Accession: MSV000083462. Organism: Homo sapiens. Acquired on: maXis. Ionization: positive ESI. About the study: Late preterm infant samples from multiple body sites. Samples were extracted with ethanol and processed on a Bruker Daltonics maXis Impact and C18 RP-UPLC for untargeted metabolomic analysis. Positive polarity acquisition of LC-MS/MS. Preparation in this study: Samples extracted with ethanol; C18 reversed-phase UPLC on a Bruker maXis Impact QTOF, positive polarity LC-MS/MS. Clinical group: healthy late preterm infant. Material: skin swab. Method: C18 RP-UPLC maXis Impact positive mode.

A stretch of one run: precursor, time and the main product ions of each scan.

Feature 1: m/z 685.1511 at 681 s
- above 25% of base peak: 117.0908,157.1212,175.1310,186.1231,273.1926,313.2073,331.2120,351.2272,371.2444,380.2468,389.2541,409.2694,429.2883,438.2879,438.7929,439.3059,447.2977,466.8047,467.3123,467.8094,468.3025,496.3318,496.8327,505.3349,525.3510,525.8634,526.3514,554.3785,563.3781,621.4174,679.4662,680.4669
- below 25%: 233.1769

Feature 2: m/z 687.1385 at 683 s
- above 25% of base peak: 687.1379
- below 25%: 115.0756,117.0913,157.1065,175.1341,233.1771,351.2314,371.2422,380.2447,380.7504,389.2522,409.2701,409.7737,438.2889,438.7854,447.2928,467.3099,467.8102,487.3337,496.3312,496.8320,505.3322,525.3441,525.8530,563.3809,564.3875,583.3943,603.4097,612.4169,621.4158,622.4220,679.4684,680.4645

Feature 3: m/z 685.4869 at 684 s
- above 25% of base peak: 117.0908,157.1068,215.1452,233.1761,313.2032,331.2137,342.2220,351.2271,371.2462,380.2481,380.7526,389.2547,409.2694,409.7694,438.2933,438.7928,447.2949,467.3112,467.8111,496.3298,496.8365,505.3359,525.3509,554.3730,561.3645,563.3771,621.4203,622.4234,679.4617,680.4642
- below 25%: 175.1336,186.1255,244.1687,448.2989,487.3235

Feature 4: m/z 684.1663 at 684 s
- above 25% of base peak: 117.0905,175.1327,186.1261,313.2050,322.2094,331.2104,351.2292,371.2438,380.2469,380.7495,389.2575,409.2705,409.7706,429.2905,438.2932,438.7928,447.2956,467.3099,467.8114,496.3342,505.3357,506.3355,525.3526,554.3685,554.8732,563.3806,564.3892,583.9008,621.4261,622.4257,679.4667
- below 25%: 157.1027,390.2566,497.3421,525.8560,526.3535

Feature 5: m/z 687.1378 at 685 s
- above 25% of base peak: 687.1387
- below 25%: 117.0905,157.1046,186.1240,233.1752,313.2027,331.2077,351.2290,351.7324,371.2406,380.2489,380.7497,389.2540,409.2709,409.7715,438.2917,438.7935,445.2859,447.2962,448.2978,467.3114,467.8162,496.3295,496.8339,505.3377,506.3482,525.3510,525.8530,554.3719,563.3799,621.4207,679.4655,680.4655

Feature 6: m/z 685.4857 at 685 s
- above 25% of base peak: 117.0919,157.1067,175.1326,186.1248,233.1757,273.1863,351.2281,380.2492,389.2517,409.2723,409.7719,438.2908,438.7969,447.2944,467.3083,467.8173,496.3301,505.3374,525.3560,525.8563,554.3745,563.3802,583.3922,621.4199,679.4630,680.4639
- below 25%: 215.1470,247.8338,322.2068,331.2137,342.2199,371.2401,380.7521,439.2881,448.2987,506.3344

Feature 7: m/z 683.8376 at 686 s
- above 25% of base peak: 117.0914,157.1232,186.1241,351.2270,380.2502,380.7544,389.2520,409.2664,409.7729,438.2901,438.7927,447.2954,467.3098,467.8147,496.3349,496.8318,505.3363,525.3504,525.8568,554.3768,563.3797,583.3966,621.4232,679.4661
- below 25%: 157.1030,175.1347,233.1777,273.1880,313.1993,342.2242,351.7298,400.2630,410.2760,497.3369,506.3367,680.4643

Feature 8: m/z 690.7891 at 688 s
- above 25% of base peak: 687.1379,687.4723,687.8071
- below 25%: 686.8036,688.1413,688.4744

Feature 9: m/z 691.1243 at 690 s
- above 25% of base peak: 687.4727,687.8066,688.1414
- below 25%: 686.8045,687.1392,688.4759,688.8136

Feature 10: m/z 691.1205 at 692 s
- above 25% of base peak: 687.4714,687.8069,688.1403
- below 25%: 687.1381,688.4745,688.8078

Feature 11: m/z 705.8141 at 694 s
- above 25% of base peak: 705.8128
- below 25%: 157.1171,409.2718,467.3128,525.8546,679.4588,686.7997,687.1349,687.4935

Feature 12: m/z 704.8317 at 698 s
- above 25% of base peak: 117.0911,175.1339,185.1172,233.1806,302.2019,371.2377,380.2487,380.7483,387.2396,389.2539,390.2672,409.2686,438.2865,438.7976,447.2924,467.3047,496.3328,496.8172,505.3365,525.3552,554.3735,561.3679,563.3975,583.8873,612.4188,621.4222,679.4568
- below 25%: 365.1322,429.2774
